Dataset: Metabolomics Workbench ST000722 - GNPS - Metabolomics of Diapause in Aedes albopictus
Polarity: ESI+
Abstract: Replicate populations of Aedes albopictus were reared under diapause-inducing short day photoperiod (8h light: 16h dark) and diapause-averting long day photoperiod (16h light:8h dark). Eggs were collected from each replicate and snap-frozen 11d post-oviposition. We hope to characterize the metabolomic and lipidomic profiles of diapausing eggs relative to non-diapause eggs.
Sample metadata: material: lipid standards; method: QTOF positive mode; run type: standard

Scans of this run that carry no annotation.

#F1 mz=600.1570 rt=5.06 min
mass/charge | Relative intensity
----- | -----
600.1602 | 1000
400.9803 | 370
477.0526 | 339
493.0741 | 310
583.1266 | 245
489.0522 | 232
415.0367 | 221
565.0880 | 199
281.0492 | 152
283.0504 | 141
489.0717 | 137
403.0280 | 132
476.9835 | 128
223.0614 | 123

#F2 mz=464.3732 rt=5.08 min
mass/charge | Relative intensity
----- | -----
464.3753 | 1000
74.0975 | 302
447.1039 | 114
431.0713 | 37
223.0634 | 22
404.3600 | 18
403.0215 | 18
343.0241 | 11
149.0294 | 11
149.0184 | 11
74.0621 | 10

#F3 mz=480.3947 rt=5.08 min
mass/charge | Relative intensity
----- | -----
480.3971 | 1000
88.1130 | 775
89.1172 | 281
167.9959 | 218
462.2402 | 164
463.3840 | 96
462.2833 | 82
281.0446 | 71
439.3127 | 67
445.3309 | 54
90.1208 | 42
463.1325 | 41
462.4108 | 41
372.9793 | 37

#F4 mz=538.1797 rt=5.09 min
mass/charge | Relative intensity
----- | -----
355.0704 | 1000
429.0847 | 573
281.0507 | 550
538.1772 | 535
341.0158 | 285
266.9987 | 208
223.0615 | 181
207.0300 | 148
371.1042 | 122
297.0830 | 98
521.1292 | 92
221.0865 | 91
431.0970 | 81
357.0919 | 78

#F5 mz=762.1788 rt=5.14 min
mass/charge | Relative intensity
----- | -----
762.1791 | 1000
727.1390 | 441
355.0693 | 339
579.1017 | 326
371.0999 | 224
489.0533 | 203
563.0731 | 128
505.0850 | 125
400.9837 | 116
415.0367 | 115
475.0063 | 97
429.0888 | 89
745.1470 | 75
223.0622 | 72

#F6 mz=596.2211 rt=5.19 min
mass/charge | Relative intensity
----- | -----
596.2183 | 1000
519.1398 | 929
281.0514 | 751
503.1031 | 295
371.1031 | 247
355.0721 | 244
415.0401 | 215
341.0173 | 133
326.9679 | 133
223.0602 | 71
147.0672 | 64
429.0791 | 55
579.1895 | 54
445.1206 | 45

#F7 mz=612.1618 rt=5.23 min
mass/charge | Relative intensity
----- | -----
281.0517 | 1000
355.0704 | 695
297.0830 | 590
612.1627 | 559
595.1354 | 254
223.0638 | 229
207.0323 | 110
299.0626 | 95
373.0811 | 72
266.9997 | 58
371.0999 | 49

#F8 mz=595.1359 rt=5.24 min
mass/charge | Relative intensity
----- | -----
281.0497 | 1000
355.0682 | 706
297.0821 | 529
595.1360 | 323
223.0629 | 170
371.0993 | 104
207.0304 | 92
266.9989 | 61
299.0558 | 55
299.0716 | 44
265.0182 | 41

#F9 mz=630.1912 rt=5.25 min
mass/charge | Relative intensity
----- | -----
630.1879 | 1000
371.0984 | 729
355.0688 | 600
223.0622 | 212
281.0497 | 211
266.9979 | 159
207.0301 | 72
299.0724 | 43
297.0862 | 43
357.0644 | 42
341.0278 | 40
429.0916 | 40
445.1259 | 34
445.1090 | 31

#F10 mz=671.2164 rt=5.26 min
mass/charge | Relative intensity
----- | -----
671.2186 | 1000
393.2885 | 299
301.1349 | 172
393.3092 | 120
611.0560 | 54
610.9269 | 54
413.2546 | 44
59.0599 | 43
281.1696 | 36
59.0666 | 19
504.8587 | 16

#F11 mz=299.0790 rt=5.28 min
mass/charge | Relative intensity
----- | -----
281.0513 | 1000
265.0152 | 194
187.0037 | 172
243.0669 | 100
248.9907 | 99
130.9373 | 83
96.9535 | 46
250.9777 | 45
153.0104 | 35
280.1702 | 32

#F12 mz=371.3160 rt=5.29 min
mass/charge | Relative intensity
----- | -----
371.3194 | 1000
59.0626 | 665
129.0524 | 514
355.0663 | 378
266.9983 | 308
259.1888 | 201
268.9815 | 189
147.0699 | 187
241.1807 | 179
101.0609 | 165
353.3167 | 165
111.0426 | 151
312.3246 | 141
354.3554 | 95

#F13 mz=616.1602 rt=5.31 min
mass/charge | Relative intensity
----- | -----
616.1582 | 1000
283.0480 | 427
357.0683 | 362
599.1334 | 286
359.0666 | 258
299.0793 | 248
358.0695 | 168
281.0508 | 163
285.0469 | 161
282.0502 | 141
301.0757 | 136
284.0487 | 128
225.0610 | 127
297.0827 | 95

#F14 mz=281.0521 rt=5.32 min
mass/charge | Relative intensity
----- | -----
281.0506 | 1000
151.0274 | 626
150.0271 | 487
149.0234 | 326
265.0197 | 315
248.9891 | 306
205.0163 | 77
206.0895 | 76
207.0894 | 73
190.9978 | 36
207.0212 | 31
121.0312 | 29
266.9985 | 28
123.0394 | 24

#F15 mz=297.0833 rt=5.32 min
mass/charge | Relative intensity
----- | -----
149.0236 | 1000
150.0266 | 977
280.1575 | 343
206.0874 | 288
280.1746 | 97
279.1624 | 63
122.0342 | 55
205.0826 | 48
281.0432 | 32
150.8439 | 31

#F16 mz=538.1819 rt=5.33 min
mass/charge | Relative intensity
----- | -----
429.0837 | 1000
355.0675 | 901
341.0151 | 584
281.0548 | 565
341.0564 | 418
538.1845 | 374
267.0031 | 281
267.0307 | 201
357.0811 | 183
207.0279 | 152
371.1069 | 142
324.9831 | 133
431.0930 | 124
415.0915 | 113

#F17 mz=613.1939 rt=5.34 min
mass/charge | Relative intensity
----- | -----
356.0697 | 1000
281.0505 | 850
282.0508 | 803
355.0686 | 635
297.0804 | 516
298.0822 | 499
596.1306 | 466
223.0626 | 271
224.0622 | 199
207.0316 | 146
372.1020 | 106
299.0620 | 90
374.0802 | 90
300.0611 | 81

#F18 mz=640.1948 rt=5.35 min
mass/charge | Relative intensity
----- | -----
640.1951 | 1000
301.1378 | 118
623.3961 | 79
177.1216 | 76
400.9833 | 37
567.3354 | 35
505.0847 | 33
341.0284 | 27
533.1754 | 17
529.0932 | 17
511.2635 | 17
431.0806 | 15
415.0478 | 15
147.0826 | 13

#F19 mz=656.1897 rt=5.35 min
mass/charge | Relative intensity
----- | -----
656.1844 | 1000
281.0508 | 125
355.0666 | 121
563.0623 | 85
59.0622 | 72
579.1191 | 72
251.0506 | 71
503.1037 | 67
639.1533 | 57
467.3579 | 48
621.3959 | 45
579.0846 | 43
571.3329 | 43
383.2413 | 35

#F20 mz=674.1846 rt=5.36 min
mass/charge | Relative intensity
----- | -----
563.0723 | 1000
400.9837 | 980
474.9996 | 903
579.1049 | 682
489.0419 | 601
489.0663 | 538
281.0540 | 477
415.0350 | 476
551.0087 | 441
341.0144 | 436
657.0920 | 416
639.0842 | 331
417.0433 | 276
567.0852 | 268

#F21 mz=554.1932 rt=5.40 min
mass/charge | Relative intensity
----- | -----
554.1979 | 1000
357.0665 | 871
373.0986 | 815
447.1212 | 661
355.0695 | 438
371.0996 | 376
283.0477 | 272
356.0759 | 253
223.0700 | 222
343.0167 | 220
372.1017 | 193
281.0527 | 179
431.0875 | 166
268.9991 | 143

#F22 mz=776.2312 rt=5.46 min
mass/charge | Relative intensity
----- | -----
776.2304 | 1000
371.1010 | 985
355.0697 | 786
445.1197 | 606
429.0884 | 557
281.0509 | 429
503.1075 | 414
741.1948 | 413
341.0180 | 343
297.0821 | 180
223.0628 | 170
519.1385 | 158
266.9988 | 146
415.0358 | 83

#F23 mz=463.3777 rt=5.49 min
mass/charge | Relative intensity
----- | -----
463.3750 | 1000
165.0897 | 857
446.1158 | 477
342.0166 | 342
338.3295 | 283
193.0835 | 171
119.0872 | 134
338.3541 | 113
326.0390 | 74
149.0966 | 50
147.0631 | 50
137.0972 | 36

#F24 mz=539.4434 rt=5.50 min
mass/charge | Relative intensity
----- | -----
539.4402 | 1000
59.0630 | 209
261.1100 | 47
88.1147 | 44
206.1179 | 35
224.0738 | 34
522.4160 | 32
252.1163 | 30
147.0618 | 25
282.0496 | 24
522.4028 | 23
522.1143 | 22
479.2615 | 21
251.0938 | 19

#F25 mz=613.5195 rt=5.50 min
mass/charge | Relative intensity
----- | -----
613.5174 | 1000
356.0679 | 240
281.0510 | 197
282.0510 | 178
596.1353 | 155
355.0695 | 145
327.2882 | 110
297.0833 | 86
298.0826 | 84
223.0631 | 74
207.0309 | 50
372.1031 | 50
224.0645 | 44
208.0334 | 32

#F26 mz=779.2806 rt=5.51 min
mass/charge | Relative intensity
----- | -----
744.1920 | 1000
372.1016 | 833
373.0993 | 824
357.0680 | 750
356.0704 | 707
371.1008 | 629
374.0990 | 605
355.0698 | 572
358.0677 | 512
448.1184 | 496
447.1177 | 484
506.1045 | 464
431.0868 | 450
432.0872 | 449

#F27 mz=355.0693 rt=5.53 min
mass/charge | Relative intensity
----- | -----
355.0680 | 1000
266.9951 | 470
338.3508 | 375
338.3341 | 294
250.9702 | 203
321.3169 | 148
73.0488 | 108
227.1925 | 83
303.3012 | 64
222.9137 | 55
121.1047 | 40
267.0159 | 37
59.0645 | 28
222.8020 | 27

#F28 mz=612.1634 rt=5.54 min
mass/charge | Relative intensity
----- | -----
612.1617 | 1000
355.0683 | 621
281.0511 | 545
297.0808 | 262
595.1368 | 243
223.0625 | 197
371.0980 | 153
207.0323 | 91
266.9984 | 70
299.0624 | 52
505.0849 | 28
373.0758 | 27
400.9903 | 23

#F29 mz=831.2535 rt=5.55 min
mass/charge | Relative intensity
----- | -----
831.2567 | 1000
71.0623 | 140
441.3233 | 21

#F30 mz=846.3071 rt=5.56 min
mass/charge | Relative intensity
----- | -----
846.3011 | 1000
88.1141 | 227
86.0716 | 39
673.0667 | 36
522.9792 | 29
88.0788 | 23
735.0807 | 8

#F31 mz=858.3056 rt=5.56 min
mass/charge | Relative intensity
----- | -----
858.3101 | 1000
685.0492 | 125
596.9836 | 123
100.1145 | 113
534.9628 | 109
673.0306 | 65
685.0751 | 62
751.0955 | 54
798.1622 | 47
597.0173 | 34
522.9534 | 32
763.0838 | 31
673.0478 | 22
518.9379 | 19

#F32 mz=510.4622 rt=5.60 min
mass/charge | Relative intensity
----- | -----
510.4576 | 1000
59.0633 | 221
469.3315 | 150
475.4591 | 29
184.0769 | 27
493.3716 | 26
452.4120 | 24
508.8446 | 14
493.4546 | 12
285.1607 | 11
493.4091 | 11
452.3917 | 10
88.1122 | 10
241.1060 | 10

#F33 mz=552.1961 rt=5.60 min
mass/charge | Relative intensity
----- | -----
355.0693 | 1000
281.0508 | 591
552.1947 | 441
445.1207 | 429
371.1021 | 415
267.0014 | 165
341.0199 | 102
221.0822 | 90
429.0891 | 81
297.0793 | 56
265.0222 | 45

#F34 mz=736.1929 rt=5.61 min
mass/charge | Relative intensity
----- | -----
736.1902 | 1000
563.0778 | 773
551.0653 | 719
475.0003 | 385
400.9827 | 266
629.1250 | 148
135.0636 | 95
463.0042 | 89
555.0911 | 79
625.0654 | 73
477.0578 | 66
539.0809 | 59
641.1320 | 54
701.5577 | 53

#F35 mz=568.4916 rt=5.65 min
mass/charge | Relative intensity
----- | -----
568.4880 | 1000
88.1126 | 271
551.3340 | 97
551.4448 | 62
341.3156 | 60
309.1723 | 40
477.3644 | 39
439.2061 | 37
88.0801 | 32
550.4611 | 21
461.1363 | 19
421.0172 | 18
371.0786 | 17
102.1324 | 16

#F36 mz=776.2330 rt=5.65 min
mass/charge | Relative intensity
----- | -----
776.2297 | 1000
355.0673 | 344
371.0986 | 333
445.1174 | 214
429.0872 | 175
741.1951 | 138
281.0500 | 122
503.1031 | 118
341.0172 | 115
519.1397 | 66
297.0823 | 51
223.0636 | 48
266.9989 | 43
415.0315 | 21

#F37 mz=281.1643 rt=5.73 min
mass/charge | Relative intensity
----- | -----
151.0277 | 1000
150.0261 | 872
149.0231 | 628
281.1635 | 341
207.0899 | 203
206.0928 | 162
123.0361 | 54
205.0865 | 48

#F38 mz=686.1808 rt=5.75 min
mass/charge | Relative intensity
----- | -----
686.1798 | 1000
355.0693 | 973
371.1006 | 806
281.0507 | 232
429.0869 | 180
266.9991 | 147
341.0172 | 117
223.0625 | 102
445.1190 | 86
297.0808 | 78
207.0315 | 46
373.0762 | 37

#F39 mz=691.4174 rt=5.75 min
mass/charge | Relative intensity
----- | -----
413.2656 | 1000
691.4182 | 306
301.1395 | 304
374.1006 | 55
358.0649 | 52
357.0641 | 46
373.1049 | 41
359.0612 | 30

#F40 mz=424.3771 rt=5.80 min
mass/charge | Relative intensity
----- | -----
424.3748 | 1000
172.1014 | 102
172.0911 | 45
88.1137 | 36
90.0218 | 28
339.1476 | 23
71.0888 | 22
57.0726 | 21
239.1545 | 19
59.0607 | 16
383.2436 | 8

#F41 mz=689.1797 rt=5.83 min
mass/charge | Relative intensity
----- | -----
689.1825 | 1000
357.0692 | 244
356.0757 | 240
373.1001 | 185
371.0985 | 161
374.0959 | 146
358.0656 | 133
283.0453 | 80
372.1074 | 75
582.1022 | 68
284.0566 | 62
448.1136 | 48
372.0885 | 47
355.0826 | 42

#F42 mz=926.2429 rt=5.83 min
mass/charge | Relative intensity
----- | -----
926.2518 | 1000
355.0723 | 147
371.1010 | 135
429.0904 | 103
445.1190 | 64
281.0541 | 53
297.0783 | 38
908.6031 | 37
341.0176 | 25
223.0575 | 24
521.1165 | 21
519.1501 | 16
801.0602 | 14
783.0269 | 11

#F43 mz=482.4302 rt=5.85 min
mass/charge | Relative intensity
----- | -----
482.4269 | 1000
441.2954 | 348
59.0631 | 215
465.3739 | 139
464.3826 | 90
441.3282 | 68
465.4698 | 61
465.4360 | 51
88.1159 | 50
212.1256 | 46
450.4089 | 44
465.4189 | 41
447.4033 | 40
447.4265 | 36

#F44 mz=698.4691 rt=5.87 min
mass/charge | Relative intensity
----- | -----
698.4692 | 1000
681.4695 | 169
547.3973 | 122
88.1120 | 79
413.3238 | 66
529.3805 | 33
267.2696 | 27
119.0866 | 26
681.4310 | 25
611.3761 | 14
611.3454 | 13
638.2323 | 12
395.3176 | 11
663.1961 | 11

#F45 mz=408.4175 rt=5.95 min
mass/charge | Relative intensity
----- | -----
149.0225 | 1000
391.2822 | 595
408.4167 | 358
167.0329 | 170
279.1586 | 113
326.3405 | 78
261.1512 | 33

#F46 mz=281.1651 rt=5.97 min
mass/charge | Relative intensity
----- | -----
151.0278 | 1000
150.0270 | 872
149.0228 | 618
281.1657 | 266
207.0930 | 201
206.0866 | 75
205.0869 | 59
122.0321 | 45
121.0274 | 41

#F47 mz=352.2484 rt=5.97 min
mass/charge | Relative intensity
----- | -----
74.0981 | 1000
352.2460 | 506
86.0976 | 83
279.1541 | 33
149.0264 | 32

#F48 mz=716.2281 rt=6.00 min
mass/charge | Relative intensity
----- | -----
716.2267 | 1000
429.0876 | 415
355.0685 | 319
371.0997 | 245
445.1159 | 188
341.0173 | 169
667.1732 | 115
237.0773 | 110
681.1853 | 83
281.0509 | 78
266.9987 | 48
297.0780 | 36
223.0611 | 29
207.0327 | 20

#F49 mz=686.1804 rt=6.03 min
mass/charge | Relative intensity
----- | -----
355.0697 | 1000
371.1006 | 879
686.1789 | 602
281.0508 | 236
266.9991 | 175
223.0627 | 116
429.0878 | 116
297.0824 | 94
373.0792 | 56
207.0321 | 51
341.0174 | 40
669.1544 | 39

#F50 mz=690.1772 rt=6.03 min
mass/charge | Relative intensity
----- | -----
690.1777 | 1000
357.0654 | 467
373.0989 | 406
375.0928 | 251
359.0652 | 203
358.0688 | 178
374.0961 | 167
356.0704 | 150
355.0690 | 128
372.1011 | 112
371.1022 | 103
283.0479 | 90
268.9970 | 72
281.0543 | 45

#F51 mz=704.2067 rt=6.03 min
mass/charge | Relative intensity
----- | -----
704.2038 | 1000
371.1038 | 366
355.0703 | 312
429.0863 | 186
281.0497 | 135
223.0579 | 120
445.1078 | 118
341.0210 | 95
184.0741 | 53
445.1279 | 48
267.0055 | 45
297.0809 | 42
266.9926 | 29
373.0977 | 26

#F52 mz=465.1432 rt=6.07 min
mass/charge | Relative intensity
----- | -----
448.1238 | 1000
432.0869 | 561
465.1488 | 545
344.0151 | 478
432.0657 | 199
343.0198 | 141
148.0685 | 127
344.0279 | 126
301.1354 | 123
327.9764 | 100
342.0258 | 97
147.0563 | 79
74.0983 | 79
207.0340 | 75

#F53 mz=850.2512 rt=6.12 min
mass/charge | Relative intensity
----- | -----
850.2460 | 1000
371.0992 | 918
355.0681 | 909
445.1180 | 648
429.0865 | 514
815.2098 | 501
281.0501 | 310
341.0165 | 301
503.1049 | 222
519.1367 | 142
297.0816 | 141
266.9984 | 134
223.0627 | 129
577.1230 | 113

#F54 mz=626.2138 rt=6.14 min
mass/charge | Relative intensity
----- | -----
626.2142 | 1000
371.1001 | 809
355.0694 | 673
445.1183 | 285
281.0505 | 243
341.0184 | 191
429.0894 | 169
223.0635 | 149
266.9999 | 141
297.0811 | 72
207.0318 | 58
519.1417 | 57

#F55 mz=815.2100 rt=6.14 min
mass/charge | Relative intensity
----- | -----
355.0698 | 1000
815.2125 | 979
281.0508 | 291
503.1054 | 204
429.0901 | 148
577.1204 | 144
221.0838 | 129
415.0409 | 106
341.0163 | 94
267.0020 | 60
147.0649 | 40
326.9581 | 36
207.0285 | 32
489.0461 | 31

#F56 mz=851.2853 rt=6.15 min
mass/charge | Relative intensity
----- | -----
355.0698 | 1000
371.1011 | 962
356.0711 | 848
372.1024 | 827
816.2141 | 789
446.1215 | 636
445.1201 | 559
430.0902 | 496
429.0887 | 456
281.0512 | 355
341.0181 | 321
342.0185 | 247
504.1083 | 240
282.0520 | 205

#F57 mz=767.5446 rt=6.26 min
mass/charge | Relative intensity
----- | -----
767.5449 | 1000
582.5417 | 834
580.5354 | 324
581.5381 | 227
579.5312 | 42

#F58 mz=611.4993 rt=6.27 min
mass/charge | Relative intensity
----- | -----
611.5005 | 1000
499.2370 | 801
555.3000 | 493
443.1810 | 165
59.0618 | 96
387.1203 | 47
356.0631 | 27

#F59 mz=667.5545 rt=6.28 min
mass/charge | Relative intensity
----- | -----
667.5600 | 1000
59.0628 | 110
88.1127 | 14
372.3106 | 9
665.4683 | 6

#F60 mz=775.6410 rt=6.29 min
mass/charge | Relative intensity
----- | -----
717.5886 | 1000
184.0721 | 181
775.6370 | 180
